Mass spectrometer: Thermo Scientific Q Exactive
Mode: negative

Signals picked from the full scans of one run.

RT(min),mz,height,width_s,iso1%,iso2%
5.69,150.056,8.3e4,8,-,-
5.69,182.955,7.6e4,5,-,-
5.69,495.281,7.5e4,4,-,-
5.69,243.124,7.4e4,6,-,-
5.69,319.176,7.1e4,5,-,-
5.69,449.239,6.9e4,4,-,-
5.69,277.129,6.8e4,5,-,-
5.69,217.108,6.5e4,3,-,-
5.69,377.218,6.5e4,4,-,-
5.69,403.264,6.3e4,5,-,-
5.69,433.244,6.2e4,4,-,-
5.69,393.213,6.2e4,3,-,-
5.69,347.171,6.1e4,5,-,-
5.69,71.014,5.9e4,8,-,-
5.69,435.260,5.9e4,3,-,-
5.69,195.103,5.8e4,5,-,-
5.69,315.145,5.6e4,5,-,-
5.69,493.266,5.5e4,3,-,-
5.69,235.974,5.4e4,4,-,-
5.69,453.234,5.2e4,2,-,-
5.69,289.129,5.1e4,4,-,-
5.69,108.046,4.9e4,9,-,-
5.69,167.071,4.8e4,9,-,-
5.69,303.181,4.8e4,5,-,-
5.69,245.103,4.8e4,6,-,-
5.69,519.317,4.7e4,4,-,-
5.69,161.082,4.4e4,6,-,-
5.69,121.066,4.4e4,3,-,-
5.69,136.052,4.3e4,5,-,-
5.69,387.203,4.3e4,4,-,-
5.69,401.218,4.3e4,5,-,-
5.69,235.182,4.3e4,5,-,-
5.69,451.255,4.2e4,3,-,-
5.69,491.286,4.2e4,5,-,-
5.69,349.187,3.9e4,3,-,-
5.69,261.134,3.9e4,10,-,-
5.69,379.234,3.8e4,5,-,-
5.69,151.076,3.8e4,6,-,-
5.69,445.244,3.7e4,5,-,-
5.69,489.270,3.7e4,3,-,-
5.69,230.103,3.6e4,4,-,-
5.69,235.121,3.5e4,4,-,-
5.69,102.020,3.5e4,7,-,-
5.69,168.030,3.4e4,5,-,-
5.70,155.072,3.6e5,5,-,-
5.70,103.957,3.4e5,8,-,-
5.70,97.066,2.0e5,5,-,-
5.70,259.119,1.4e5,4,-,-
5.70,421.244,1.4e5,5,22,-
5.70,215.051,1.1e5,7,-,-
5.70,325.184,1.0e5,9,-,-
5.70,275.065,9.8e4,2,-,-
5.70,299.150,9.7e4,5,-,-
5.70,293.176,9.1e4,8,-,-
5.70,519.348,9.1e4,6,41,-
5.70,111.045,8.7e4,9,-,-
5.70,391.198,8.4e4,5,-,-
5.70,335.171,8.3e4,3,-,-
5.70,331.176,8.3e4,4,-,-
5.70,357.192,8.1e4,5,-,-
5.70,273.134,8.1e4,5,-,-
5.70,477.270,8.1e4,4,-,-
5.70,321.156,8.1e4,5,-,-
5.70,215.092,8.0e4,8,-,-
5.70,297.153,8.0e4,6,-,-
5.70,275.150,7.7e4,5,-,-
5.70,301.166,6.7e4,5,-,-
5.70,415.234,6.7e4,5,-,-
5.70,373.187,6.4e4,5,-,-
5.70,389.218,6.2e4,3,-,-
5.70,187.097,6.0e4,7,-,-
5.70,127.077,5.8e4,9,-,-
5.70,203.092,5.8e4,5,-,-
5.70,405.213,5.6e4,4,-,-
5.70,435.223,5.5e4,3,-,-
5.70,122.061,5.5e4,6,-,-
5.70,221.155,5.4e4,3,-,-
5.70,321.192,5.4e4,5,-,-
5.70,333.192,5.4e4,3,-,-
5.70,201.077,5.1e4,7,-,-
5.70,177.092,5.1e4,5,-,-
5.70,511.276,4.9e4,5,-,-
5.70,87.045,4.9e4,8,-,-
5.70,175.061,4.9e4,5,-,-
5.70,479.286,4.9e4,6,-,-
5.70,204.968,4.9e4,5,-,-
5.70,233.103,4.7e4,8,-,-
5.70,431.229,4.7e4,4,-,-
5.70,291.145,4.7e4,6,-,-
5.70,283.155,4.5e4,3,-,-
5.70,154.062,4.3e4,4,-,-
5.70,123.049,4.3e4,3,-,-
5.70,361.223,4.3e4,5,-,-
5.70,303.145,3.9e4,4,-,-
5.70,403.197,3.9e4,4,-,-
5.70,225.113,3.8e4,8,-,-
5.70,287.150,3.6e4,3,-,-
5.70,185.093,3.6e4,7,-,-
5.70,164.035,3.6e4,5,-,-
5.70,509.296,3.6e4,4,-,-
5.70,421.208,3.6e4,4,-,-
5.70,461.239,3.3e4,3,-,-
5.70,419.265,3.3e4,3,-,-
5.70,105.961,3.3e4,5,-,-
5.71,108.013,2.6e5,7,-,-
5.71,88.040,1.2e5,9,-,-
5.71,224.166,1.1e5,9,-,-
5.71,137.025,9.6e4,10,-,-
5.71,177.077,8.7e4,6,-,-
5.71,93.035,7.1e4,7,-,-
5.71,148.907,6.6e4,3,-,-
5.71,124.007,5.0e4,7,-,-
5.71,94.030,4.6e4,9,-,-
5.71,118.010,4.5e4,6,-,-
5.71,231.087,4.4e4,7,-,-
5.71,223.028,4.3e4,5,-,-
5.71,110.036,4.2e4,9,-,-
5.71,195.077,4.0e4,7,-,-
5.71,257.139,3.5e4,7,-,-
5.71,166.051,3.4e4,7,-,-
5.71,159.053,8.4e4,4,-,-
5.71,183.066,6.1e4,9,-,-
5.71,376.906,4.9e4,5,-,-
5.72,186.104,1.7e5,9,-,-
5.72,236.971,8.9e4,9,-,-
5.72,179.919,7.6e4,6,-,-
5.72,251.097,6.9e4,4,-,-
5.72,145.087,5.5e4,10,-,-
5.72,114.020,5.2e4,10,-,-
5.72,173.082,4.9e4,9,-,-
5.73,135.045,1.8e5,8,-,-
5.73,109.041,1.0e5,11,-,-
5.73,95.025,8.5e4,7,-,-
5.73,82.041,8.2e4,9,-,-
5.73,144.046,6.3e4,7,-,-
5.73,99.047,6.1e4,13,-,-
5.73,215.838,5.6e4,3,-,-
5.73,474.883,3.9e4,4,-,-
5.73,297.243,3.8e4,6,-,-
5.73,181.917,3.6e4,5,-,-
5.73,162.019,3.4e4,4,-,-
5.74,114.936,2.9e5,7,-,-
5.74,171.958,2.9e5,4,-,-
5.74,134.866,2.4e5,2,-,-
5.74,180.923,2.4e5,2,-,-
5.74,219.002,1.8e5,4,-,-
5.74,148.907,1.8e5,2,-,-
5.74,155.874,1.7e5,2,-,-
5.74,145.051,1.6e5,6,-,-
5.74,126.056,1.4e5,8,-,-
5.74,116.935,1.4e5,6,-,-
5.74,173.956,1.2e5,4,-,-
5.74,117.019,1.2e5,9,-,-
5.74,72.009,7.9e4,6,-,-
5.74,195.051,7.4e4,5,-,-
5.74,96.970,7.4e4,9,-,-
5.74,82.030,6.0e4,6,-,-
5.74,188.056,5.8e4,7,-,-
5.74,136.862,5.3e4,3,-,-
5.74,245.043,4.8e4,9,-,-
5.74,213.077,4.4e4,8,-,-
5.74,166.015,3.8e4,6,-,-
5.74,154.947,3.6e4,4,-,-
5.75,162.940,3.0e5,2,-,-
5.75,94.981,2.8e5,8,-,-
5.75,74.024,2.5e5,6,-,-
5.75,104.021,2.1e5,4,-,-
5.75,158.939,2.1e5,6,-,-
5.75,138.020,2.0e5,9,-,-
5.75,138.988,1.7e5,7,-,-
5.75,92.975,1.5e5,13,-,-
5.75,119.976,1.4e5,5,-,-
5.75,156.912,1.3e5,5,-,-
5.75,116.929,1.2e5,4,-,-
5.75,117.056,1.2e5,10,-,-
5.75,172.958,8.3e4,5,-,-
5.75,96.960,7.6e4,6,-,-
5.75,128.045,7.4e4,9,-,-
5.75,135.971,7.2e4,5,-,-
5.75,243.010,5.9e4,6,-,-
5.75,278.929,5.9e4,6,-,-
5.75,220.996,5.1e4,9,-,-
5.75,79.957,3.6e4,5,-,-
5.75,159.939,3.1e4,3,-,-
5.75,125.043,3.1e4,7,-,-
5.76,157.123,1.0e5,13,-,-
5.76,159.066,8.7e4,11,-,-
5.76,316.979,3.2e4,3,-,-
5.76,248.973,3.1e4,2,-,-
5.77,418.974,2.6e5,2,-,-
5.77,265.075,1.7e5,2,-,-
5.77,363.203,1.3e5,2,-,-
5.77,311.169,1.3e5,9,-,-
5.77,259.091,9.8e4,3,-,-
5.77,156.001,8.8e4,7,-,-
5.77,361.187,7.5e4,3,-,-
5.77,102.056,4.5e4,5,-,-
5.78,299.006,3.7e5,5,-,-
5.78,381.009,2.8e5,3,-,-
5.78,328.984,1.1e5,3,-,-
5.78,141.195,1.1e5,5,-,-
5.79,813.015,3.0e5,4,-,-
5.79,203.032,2.9e5,8,-,-
5.79,171.027,1.5e5,3,-,-
5.79,307.998,1.3e5,2,-,-
5.80,686.520,2.9e5,6,-,-
5.80,365.032,2.3e5,3,-,-
5.80,895.017,2.0e5,3,-,-
5.80,137.991,1.6e5,3,-,-
5.81,447.035,2.0e5,5,-,-
5.81,155.032,1.7e5,5,-,-
5.81,292.003,8.8e4,3,-,-
5.81,510.024,6.9e4,3,-,-
5.82,468.709,2.6e5,3,-,-
5.82,210.000,2.5e5,6,-,-
5.82,718.046,2.4e5,4,-,-
5.82,140.009,2.2e5,4,-,-
5.82,715.648,1.9e5,5,-,-
5.82,226.027,1.8e5,11,-,-
5.82,197.043,1.4e5,9,-,-
5.83,362.982,3.6e5,11,-,-
5.83,619.020,3.1e5,4,-,-
5.83,140.856,2.1e5,3,-,-
5.83,82.003,2.0e5,4,-,-
5.83,701.023,1.8e5,7,-,-
5.84,674.539,3.2e5,3,-,-
5.84,932.526,2.5e5,8,-,-
5.84,141.051,1.8e5,12,-,-
5.84,141.057,9.1e4,5,-,-
5.85,444.985,2.9e5,4,-,-
5.85,633.541,2.6e5,7,-,-
5.85,305.855,1.8e5,10,-,-
5.85,526.987,1.0e5,8,-,-
5.86,82.003,2.5e5,2,-,-
5.86,703.011,1.5e5,4,-,-
5.86,364.979,1.0e5,7,-,-
5.86,140.749,8.4e4,19,-,-
5.86,85.595,7.1e4,10,-,-
5.87,604.014,3.3e5,3,-,-
5.87,632.524,2.5e5,8,-,-
5.87,374.014,7.5e4,11,-,-
5.88,714.425,2.2e5,5,-,-
5.88,551.452,2.0e5,8,-,-
5.88,141.058,2.0e5,12,-,-
5.88,810.025,1.8e5,6,-,-
5.88,633.552,9.4e4,8,-,-
5.88,769.024,9.0e4,9,-,-
5.89,225.027,2.9e5,12,-,-
5.89,198.975,2.2e5,8,-,-
5.89,577.549,8.0e4,10,-,-
5.89,691.187,1.9e5,11,-,-
5.90,973.026,3.6e5,6,65,-
5.90,897.499,3.4e5,14,-,-
5.90,891.526,2.7e5,4,-,-
5.90,740.003,2.5e5,4,-,-
5.90,387.784,1.7e5,8,-,-
5.90,292.003,7.1e4,10,-,-
5.91,591.025,3.0e5,6,-,-
5.91,904.008,2.0e5,10,-,-
5.91,944.006,9.5e4,8,-,-
5.91,140.009,7.8e4,11,-,-
5.92,469.359,3.1e5,8,-,-
5.92,304.946,6.7e4,4,-,-
5.93,768.522,2.8e5,10,-,-
5.93,124.002,2.6e5,16,-,-
5.93,575.997,2.0e5,4,-,-
5.93,851.025,8.4e4,8,-,-
5.94,822.005,2.4e5,3,-,-
5.94,97.026,6.7e4,13,-,-
5.95,692.072,1.8e5,6,-,-
5.96,553.011,1.6e5,4,-,-
5.96,223.916,7.9e4,11,-,-
5.97,82.003,3.0e5,2,-,-
5.97,140.857,1.9e5,7,-,-
5.97,850.525,1.6e5,5,-,-
5.97,264.016,1.3e5,6,-,-
5.97,604.516,7.8e4,4,-,-
5.98,118.970,3.5e5,7,-,-
5.98,610.069,2.9e5,12,-,-
5.98,130.060,2.1e5,6,-,-
5.98,493.994,5.5e4,9,-,-
5.99,635.015,1.3e5,4,-,-
5.99,627.019,1.2e5,8,-,-
5.99,141.132,6.5e4,10,-,-
5.99,856.077,5.7e4,4,-,-
6.00,616.496,1.6e5,3,-,-
6.00,141.065,1.2e5,11,-,-
6.00,687.020,1.2e5,3,-,-
6.00,774.075,1.1e5,9,-,-
6.00,140.799,1.1e5,8,-,-
6.00,141.195,1.1e5,6,-,-
6.01,141.051,2.2e5,4,-,-
6.01,140.981,1.6e5,6,-,-
6.01,140.976,1.3e5,6,-,-
6.01,180.957,1.2e5,6,-,-
6.01,283.060,1.1e5,4,-,-
6.01,821.503,1.0e5,6,-,-
6.02,697.998,2.3e5,10,-,-
6.02,740.003,2.3e5,4,-,-
6.02,428.022,2.1e5,11,-,-
6.02,140.010,8.7e4,4,-,-
6.03,658.000,2.1e5,11,-,-
6.03,750.979,9.3e4,5,-,-
6.03,119.976,3.6e4,3,-,-
6.03,346.019,2.8e5,12,-,-
6.03,283.029,2.7e5,16,-,-
6.03,141.037,2.4e5,5,-,-
6.03,615.995,2.2e5,5,-,-
6.03,780.001,2.2e5,2,-,-
6.03,137.991,1.8e5,14,-,-
6.03,862.003,1.7e5,8,-,-
6.03,390.294,1.4e5,4,-,-
6.03,709.022,9.7e4,6,-,-
6.03,199.009,9.4e4,7,-,-
6.03,141.080,4.5e4,10,-,-
6.03,322.995,4.5e4,4,-,-
6.04,141.966,3.5e5,6,-,-
6.04,463.012,3.1e5,10,-,-
6.04,545.015,1.9e5,12,-,-
6.04,533.992,1.2e5,5,-,-
6.04,575.997,1.2e5,3,-,-
6.04,447.067,1.1e5,5,-,-
6.04,141.052,1.1e5,6,-,-
6.04,157.012,8.9e4,8,-,-
6.04,141.060,7.6e4,12,-,-
6.05,381.009,3.5e5,18,-,-
6.05,141.048,2.0e5,7,-,-
6.05,365.032,1.6e5,8,-,-
6.05,141.052,1.4e5,7,-,-
6.05,791.980,1.4e5,5,-,-
6.05,657.497,1.2e5,3,-,-
6.05,844.963,9.7e4,6,-,-
6.05,140.944,8.9e4,6,-,-
6.05,832.982,8.7e4,5,-,-
6.05,709.979,8.7e4,3,-,-
6.05,833.484,3.8e4,3,-,-
6.06,459.327,2.7e5,14,-,-
6.06,328.984,2.1e5,26,-,-
6.06,238.994,1.9e5,13,-,-
6.06,668.976,8.4e4,3,-,-
6.06,535.291,7.9e4,2,-,-
6.06,143.076,6.8e4,8,-,-
6.06,212.092,3.7e4,10,-,-
6.07,386.785,3.0e5,5,-,-
6.07,469.356,1.2e5,5,-,-
6.07,926.965,1.0e5,2,-,-
6.07,418.326,9.7e4,3,-,-
6.07,220.991,7.8e4,4,-,-
6.07,125.993,3.2e4,4,-,-
6.08,120.017,1.3e5,7,-,-
6.08,171.027,1.2e5,7,-,-
6.08,243.124,1.0e5,9,-,-
6.08,403.234,9.1e4,3,-,-
6.08,627.975,9.0e4,7,-,-
6.08,140.838,6.9e4,8,-,-
6.08,762.961,3.5e4,5,-,-
6.09,648.046,9.2e4,4,-,-
6.09,140.803,5.6e4,7,-,-
6.11,119.054,1.6e5,8,-,-
6.11,122.022,9.3e4,14,-,-
6.11,128.045,8.2e4,56,-,-
6.11,137.028,6.9e4,6,-,-
6.11,529.069,6.0e4,4,-,-
6.12,307.998,2.6e5,10,-,-
6.12,566.043,1.4e5,6,-,-
6.12,164.072,8.4e4,43,-,-
6.12,140.857,7.9e4,5,-,-
6.12,217.108,7.0e4,10,-,-
6.12,551.307,6.3e4,6,-,-
6.12,267.090,4.9e4,3,-,-
6.13,417.322,3.6e5,76,-,-
6.13,225.994,3.6e5,8,-,-
6.13,320.034,3.3e5,7,-,-
6.13,484.040,2.7e5,6,-,-
6.13,472.003,1.5e5,8,-,-
6.13,421.244,1.5e5,6,-,-
6.13,168.066,1.3e5,6,-,-
6.13,477.270,1.3e5,7,-,-
6.13,140.856,1.1e5,8,-,-
6.13,519.347,1.1e5,7,-,-
6.13,299.150,1.1e5,6,-,-
6.13,163.024,9.2e4,7,-,-
6.13,405.213,8.8e4,5,-,-
6.13,335.171,8.7e4,5,-,-
6.13,461.276,7.9e4,7,-,-
6.13,493.265,7.2e4,7,-,-
6.13,450.980,7.2e4,11,-,-
6.13,150.056,7.1e4,11,-,-
6.13,321.192,6.9e4,3,-,-
6.13,614.986,6.3e4,10,-,-
6.13,532.982,5.9e4,10,-,-
6.13,194.989,5.8e4,5,-,-
6.13,349.187,5.6e4,6,-,-
6.13,331.140,5.4e4,4,-,-
6.13,333.192,5.2e4,7,-,-
6.13,319.140,5.1e4,6,-,-
6.13,283.155,4.9e4,6,-,-
6.13,343.176,4.6e4,5,-,-
6.14,265.075,2.4e5,9,-,-
6.14,99.045,1.6e5,7,-,-
